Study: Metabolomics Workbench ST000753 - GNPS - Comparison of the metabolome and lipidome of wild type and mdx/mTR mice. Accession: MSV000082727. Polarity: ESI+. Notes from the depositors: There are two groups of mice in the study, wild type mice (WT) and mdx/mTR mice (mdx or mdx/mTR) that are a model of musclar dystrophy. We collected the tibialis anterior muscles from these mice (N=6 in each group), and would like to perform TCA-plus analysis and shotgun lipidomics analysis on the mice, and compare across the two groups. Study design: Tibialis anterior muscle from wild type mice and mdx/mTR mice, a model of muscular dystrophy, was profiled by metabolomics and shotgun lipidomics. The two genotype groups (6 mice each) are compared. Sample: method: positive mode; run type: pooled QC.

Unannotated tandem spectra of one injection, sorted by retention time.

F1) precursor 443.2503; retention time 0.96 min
443.255|100.0 / 425.368|2.7 / 407.355|5.5 / 390.346|2.0 /
389.342|12.2 / 323.208|1.7 / 147.119|2.4 / 119.087|1.5 /
59.063|27.2

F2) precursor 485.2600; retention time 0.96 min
468.379|79.9 / 467.390|26.4 / 467.365|17.6 / 450.368|29.5 /
449.353|7.4 / 432.375|30.8 / 432.351|58.0 / 432.320|7.3 /
427.159|7.2 / 414.332|19.0 / 404.376|7.0 / 404.355|45.0 /
403.352|7.0 / 396.326|9.3 / 390.337|15.8 / 335.133|8.5 /
320.269|14.6 / 297.237|12.0 / 283.196|5.9 / 281.248|7.8 /
274.279|5.8 / 259.240|7.5 / 241.066|7.2 / 149.133|12.8 /
89.121|16.1 / 88.114|100.0 / 71.061|63.3 / 59.063|33.7

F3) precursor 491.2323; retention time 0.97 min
491.230|100.0 / 474.372|2.7 / 473.368|5.3 / 473.335|2.5 /
456.253|0.8 / 455.348|7.8 / 437.344|3.1 / 432.220|7.0 /
431.228|2.7 / 429.140|0.8 / 427.348|1.2 / 409.206|0.8 /
409.183|0.8 / 365.130|1.3 / 359.259|0.7 / 351.110|1.1 /
329.244|1.4 / 305.252|2.0 / 195.115|0.9 / 159.083|0.7 /
59.063|17.3

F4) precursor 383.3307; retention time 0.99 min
383.331|100.0 / 366.298|3.8 / 366.269|1.6 / 365.321|2.9 /
365.297|1.3 / 333.246|3.1 / 323.229|1.8 / 301.141|25.2 /
291.235|1.7 / 249.106|1.6 / 247.238|2.0 / 240.154|1.6 /
233.111|1.5 / 231.098|2.1 / 187.140|1.9 / 159.118|1.9 /
157.103|1.3 / 133.065|2.0 / 71.062|1.9 / 59.063|1.7

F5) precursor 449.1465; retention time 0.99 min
449.148|100.0 / 431.374|4.3 / 393.085|91.6 / 381.111|6.1 /
351.108|9.0 / 351.086|3.9 / 337.027|36.3 / 315.095|3.7 /
260.997|5.0

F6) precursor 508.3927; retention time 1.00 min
491.373|67.6 / 491.290|5.4 / 473.361|85.3 / 455.355|43.4 /
449.170|6.4 / 437.341|20.1 / 419.336|4.2 / 413.339|9.5 /
403.350|13.5 / 385.341|8.1 / 377.266|9.2 / 357.275|4.3 /
341.247|7.5 / 340.254|4.0 / 327.226|5.8 / 249.185|7.5 /
230.247|100.0 / 223.168|7.8

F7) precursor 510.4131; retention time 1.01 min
510.411|47.8 / 493.382|41.6 / 493.215|6.8 / 493.182|7.3 /
492.306|7.8 / 475.377|100.0 / 457.369|62.2 / 450.145|8.8 /
439.354|31.6 / 429.367|12.4 / 415.353|6.4 / 413.340|4.4 /
394.093|8.3 / 379.282|5.7 / 343.270|6.4 / 135.117|4.2

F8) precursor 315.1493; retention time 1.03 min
315.148|100.0 / 298.255|5.0 / 298.242|27.9 / 297.245|17.3 /
283.178|14.7 / 280.233|27.8 / 279.234|8.1 / 265.208|4.7 /
262.238|4.7 / 262.189|6.3 / 244.217|4.5 / 216.155|5.7 /
207.091|47.4 / 206.090|40.6 / 205.083|5.6 / 194.967|5.4 /
151.028|80.2 / 150.027|69.8 / 149.057|24.5 / 149.022|77.4 /
145.099|5.3 / 125.101|6.5 / 121.104|12.8 / 121.027|11.2 /
95.088|6.6 / 93.061|15.0 / 92.058|47.3 / 91.054|94.3

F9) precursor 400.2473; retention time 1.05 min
400.247|60.7 / 383.187|5.8 / 233.118|14.2 / 187.112|6.6 /
133.064|11.1 / 88.113|100.0

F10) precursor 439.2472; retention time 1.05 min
439.250|100.0 / 421.336|12.7 / 407.265|6.0 / 403.337|8.0 /
403.311|6.8 / 386.317|2.8 / 385.307|6.8 / 338.212|2.4 /
338.204|2.3 / 319.168|4.0 / 305.165|3.5 / 263.132|4.0 /
261.113|24.4 / 133.064|8.0 / 129.062|2.3 / 119.085|54.3 /
59.062|3.6

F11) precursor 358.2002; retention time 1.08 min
358.203|64.4 / 341.278|8.4 / 341.236|23.1 / 341.180|9.8 /
341.091|100.0 / 323.267|5.0 / 323.252|7.8 / 313.153|6.7 /
313.138|6.8 / 309.242|11.3 / 309.211|27.9 / 291.237|10.3 /
281.245|6.5 / 281.213|15.0 / 277.178|7.2 / 256.965|51.8 /
253.149|6.2 / 239.121|4.7 / 221.123|5.8 / 193.122|5.7 /
173.133|9.5 / 165.070|7.2 / 149.025|7.0 / 147.121|8.7 /
119.083|5.4 / 115.040|4.4 / 88.111|5.6 / 59.063|10.0

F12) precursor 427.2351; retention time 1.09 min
427.235|100.0 / 410.205|13.0 / 409.300|1.3 / 363.320|1.2 /
329.114|1.2 / 314.140|1.1 / 276.134|0.8 / 235.117|0.7 /
131.092|0.7 / 120.090|2.6 / 119.089|5.6 / 89.118|0.7 /
88.109|1.7 / 59.063|16.7

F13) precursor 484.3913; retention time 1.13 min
484.387|100.0 / 467.368|88.0 / 449.364|51.2 / 431.350|56.4 /
421.370|17.2 / 413.343|24.2 / 403.358|29.3 / 395.329|7.7 /
389.344|10.5 / 337.239|5.3 / 327.201|12.0 / 301.254|4.2 /
161.132|4.4 / 133.085|5.2 / 88.112|9.7

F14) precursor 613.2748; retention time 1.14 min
613.266|17.8 / 596.164|29.8 / 540.107|4.6 / 335.124|100.0 /
301.140|14.9

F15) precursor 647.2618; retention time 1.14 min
647.253|53.5 / 617.167|6.6 / 587.378|6.4 / 587.320|17.1 /
335.199|4.9 / 335.124|100.0

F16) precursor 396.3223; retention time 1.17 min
379.310|100.0 / 379.271|13.9 / 361.261|13.5 / 333.259|12.2 /
295.188|6.1 / 256.260|5.7 / 239.147|44.0 / 221.150|5.3 /
151.096|4.4 / 133.089|19.2 / 118.085|4.8 / 89.061|8.4 /
88.114|11.9

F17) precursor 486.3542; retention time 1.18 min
486.352|100.0 / 469.381|17.7 / 469.356|3.1 / 469.245|5.0 /
469.211|4.7 / 451.373|25.0 / 451.337|3.9 / 433.371|19.0 /
433.352|5.7 / 423.373|2.2 / 415.354|35.1 / 413.339|2.2 /
405.370|13.9 / 404.346|1.8 / 399.250|5.7 / 397.342|5.2 /
391.358|7.1 / 353.264|1.6 / 337.165|2.4 / 317.256|5.1 /
173.137|1.7 / 151.117|1.6 / 88.113|31.7 / 71.062|2.0

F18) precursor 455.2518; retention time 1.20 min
455.253|100.0 / 437.353|3.1 / 419.352|2.9 / 401.331|2.4 /
395.164|2.4 / 391.282|2.2 / 119.085|3.7 / 59.063|46.5

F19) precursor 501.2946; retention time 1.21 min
501.294|100.0 / 465.365|0.9 / 442.249|0.8 / 419.180|2.2 /
133.072|0.9 / 119.083|1.1 / 59.063|20.3

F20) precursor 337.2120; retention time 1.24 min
337.212|78.6 / 279.089|4.3 / 133.064|4.5 / 59.063|100.0

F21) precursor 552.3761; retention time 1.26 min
552.375|26.9 / 535.396|4.2 / 494.323|100.0 / 184.073|11.0

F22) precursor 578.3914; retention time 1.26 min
578.391|15.3 / 520.338|100.0 / 502.326|6.3 / 184.072|13.0

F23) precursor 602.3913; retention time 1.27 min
602.391|16.7 / 544.338|100.0 / 526.327|5.0 / 184.072|10.4

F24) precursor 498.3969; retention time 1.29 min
498.399|100.0 / 481.388|11.5 / 481.366|6.9 / 481.337|1.4 /
463.391|1.4 / 463.355|7.4 / 445.359|4.1 / 417.389|3.3 /
417.349|1.3 / 403.013|2.2 / 378.132|1.7 / 372.971|4.6 /
327.203|28.1 / 295.231|1.5 / 277.216|2.2 / 265.169|2.8 /
184.073|5.0 / 177.118|1.7 / 133.086|7.3 / 89.060|4.4

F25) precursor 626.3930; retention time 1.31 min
626.392|15.0 / 568.339|100.0 / 550.330|5.4 / 184.072|5.9

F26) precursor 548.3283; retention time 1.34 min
548.335|100.0 / 531.359|2.7 / 531.188|3.5 / 530.344|2.4 /
505.235|13.8 / 487.220|2.9 / 475.122|1.8 / 186.077|1.6 /
185.078|1.5 / 184.074|36.5

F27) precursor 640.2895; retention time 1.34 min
640.289|100.0 / 582.282|7.5 / 580.289|4.0 / 566.302|2.6 /
558.289|27.1 / 558.258|1.6 / 542.346|5.8 / 542.317|30.1 /
537.227|1.5 / 537.191|25.0 / 524.266|1.5 / 522.337|3.6 /
507.253|1.5 / 499.224|8.5 / 483.254|10.9 / 483.229|1.2 /
477.169|2.2 / 378.050|1.7 / 360.045|6.5 / 262.080|4.2 /
203.009|3.5 / 104.110|1.7

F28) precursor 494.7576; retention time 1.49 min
477.394|22.0 / 477.353|16.5 / 476.372|38.4 / 476.315|76.9 /
459.349|45.9 / 458.354|21.6 / 441.360|47.6 / 440.371|23.8 /
398.348|5.0 / 184.074|100.0 / 125.003|11.3 / 104.107|15.4 /
86.100|4.7

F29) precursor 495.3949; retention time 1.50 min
495.396|100.0 / 478.337|6.6 / 477.413|9.8 / 477.400|15.0 /
477.380|18.6 / 477.357|8.8 / 477.309|13.1 / 477.286|4.4 /
477.238|8.8 / 459.399|4.3 / 459.373|31.1 / 454.153|49.8 /
441.380|6.3 / 441.360|8.4 / 431.383|4.2 / 423.354|12.4 /
417.383|4.1 / 417.359|20.5 / 377.117|7.8 / 339.268|5.5 /
317.255|12.5 / 267.158|13.1 / 201.164|4.3 / 185.081|10.9 /
184.074|58.9 / 167.072|3.9 / 147.110|3.6 / 59.063|8.9

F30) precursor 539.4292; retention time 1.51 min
539.431|62.0 / 522.420|14.8 / 521.416|100.0 / 504.412|20.1 /
503.411|28.9 / 486.407|4.4 / 485.390|10.4 / 467.388|9.4 /
391.354|12.7 / 379.286|7.4 / 343.264|4.5 / 223.170|4.5

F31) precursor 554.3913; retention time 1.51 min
554.392|14.6 / 496.339|100.0 / 478.328|6.7 / 184.074|24.3

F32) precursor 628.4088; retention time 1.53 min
628.411|28.3 / 593.474|8.3 / 570.353|100.0 / 496.340|9.7 /
184.071|9.3

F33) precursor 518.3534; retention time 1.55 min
459.248|100.0 / 313.274|14.3 / 146.981|9.2 / 104.108|11.1

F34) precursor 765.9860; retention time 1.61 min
765.987|25.9 / 518.320|100.0 / 459.246|20.5

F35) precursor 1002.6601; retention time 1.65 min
1002.656|100.0 / 991.672|20.6 / 754.986|0.9 / 534.291|0.9 /
518.319|3.3 / 496.336|5.7

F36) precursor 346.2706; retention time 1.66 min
329.270|31.5 / 329.228|38.1 / 329.196|19.7 / 329.079|26.2 /
329.003|68.9 / 328.012|36.7 / 311.260|35.1 / 311.236|30.6 /
302.024|56.6 / 297.274|22.5 / 297.248|18.7 / 293.251|31.0 /
284.016|100.0 / 283.260|37.8 / 279.228|33.8 / 258.041|24.4 /
252.999|17.3 / 251.012|28.7 / 242.013|16.9 / 240.040|39.2 /
214.044|19.0 / 194.022|30.2 / 176.989|25.0 / 174.992|55.5 /
172.983|19.0 / 143.023|18.2 / 115.121|31.5 / 98.985|88.2

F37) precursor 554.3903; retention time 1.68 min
554.393|13.0 / 496.339|100.0 / 478.328|7.9 / 184.072|12.6

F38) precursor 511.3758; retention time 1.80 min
493.350|12.8 / 185.077|27.8 / 184.074|100.0

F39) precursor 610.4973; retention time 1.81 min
610.503|34.1 / 593.478|61.4 / 575.467|100.0 / 557.456|47.8 /
539.451|5.4 / 523.358|26.1 / 522.359|8.3 / 447.249|5.6 /
435.343|11.1 / 403.360|4.6 / 401.340|4.2 / 389.340|8.0 /
279.232|10.6 / 277.214|4.8

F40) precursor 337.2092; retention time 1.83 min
320.288|15.7 / 319.197|20.8 / 152.100|9.5 / 151.098|23.0 /
89.059|7.1 / 59.063|100.0

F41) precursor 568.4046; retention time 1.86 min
568.406|18.0 / 510.356|100.0 / 492.345|4.4 / 184.073|23.0

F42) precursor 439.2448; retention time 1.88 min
439.249|53.1 / 379.220|19.9 / 320.203|5.3 / 319.195|100.0 /
305.177|5.3

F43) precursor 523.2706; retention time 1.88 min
521.693|4.4 / 505.350|61.5 / 340.295|5.5 / 185.077|29.8 /
184.074|100.0 / 125.000|4.8 / 105.111|5.8 / 104.108|23.6

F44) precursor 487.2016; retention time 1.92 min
487.197|100.0 / 443.320|1.2 / 428.283|0.9 / 353.147|3.1 /
353.123|3.8 / 219.052|13.6

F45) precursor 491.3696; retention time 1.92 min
491.369|86.0 / 435.167|100.0 / 379.106|4.4 / 239.160|4.2 /
229.003|23.0 / 211.130|7.6 / 183.040|8.6 / 165.029|5.5

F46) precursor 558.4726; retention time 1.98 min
558.465|75.2 / 541.448|60.7 / 523.436|85.0 / 505.426|53.4 /
505.387|4.5 / 499.285|4.4 / 487.411|5.8 / 459.409|5.3 /
417.298|14.6 / 317.270|56.8 / 299.256|30.1 / 281.249|100.0 /
263.233|22.6 / 261.202|21.2 / 253.254|5.5 / 245.224|11.4 /
225.184|20.4 / 207.174|14.9 / 193.151|5.7 / 189.160|8.8 /
133.101|5.0 / 97.099|6.4

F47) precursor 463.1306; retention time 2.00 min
463.133|22.4 / 445.119|8.8 / 429.085|5.0 / 371.101|35.5 /
355.071|34.4 / 341.014|5.7 / 297.083|51.4 / 281.052|100.0 /
267.002|14.2 / 265.020|5.9 / 223.063|61.2 / 207.032|35.4 /
149.045|10.1

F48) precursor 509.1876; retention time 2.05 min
509.186|100.0 / 492.348|1.1 / 492.228|9.3 / 453.121|24.6 /
436.163|4.5 / 435.166|1.2 / 397.081|2.3 / 397.061|7.7 /
393.095|1.1 / 380.098|4.3 / 379.095|4.0 / 377.080|1.4 /
335.178|1.1 / 323.025|1.1 / 321.030|2.1 / 297.121|1.2 /
279.113|3.1 / 271.204|1.2 / 223.053|9.3 / 184.075|2.6 /
159.079|1.2 / 147.116|2.0 / 141.076|1.0 / 124.999|1.1 /
105.108|1.1 / 104.108|5.8 / 83.052|1.0

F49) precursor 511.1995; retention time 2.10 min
511.196|100.0 / 493.347|32.2 / 455.132|42.0 / 328.295|2.9 /
185.075|15.7 / 184.072|64.7 / 125.000|3.7 / 105.110|3.8 /
104.107|11.4

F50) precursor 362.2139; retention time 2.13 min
345.296|92.2 / 345.254|40.1 / 327.292|100.0 / 327.255|49.9 /
309.239|31.6 / 295.259|26.8 / 295.224|16.5 / 281.243|20.1 /
277.220|12.0 / 263.253|19.4 / 263.218|15.6 / 250.082|18.9 /
245.220|45.0 / 232.076|18.2 / 232.024|7.3 / 201.148|13.6 /
199.122|10.1 / 183.139|9.7 / 149.129|26.3 / 147.118|11.6 /
139.107|8.5 / 125.092|16.1 / 119.085|7.8 / 107.084|17.4 /
95.087|7.0 / 81.072|10.8 / 69.072|8.0 / 59.063|7.4

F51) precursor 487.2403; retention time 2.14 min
487.235|100.0 / 431.163|1.6 / 281.068|17.8 / 235.109|24.7 /
217.098|8.6 / 151.051|2.7
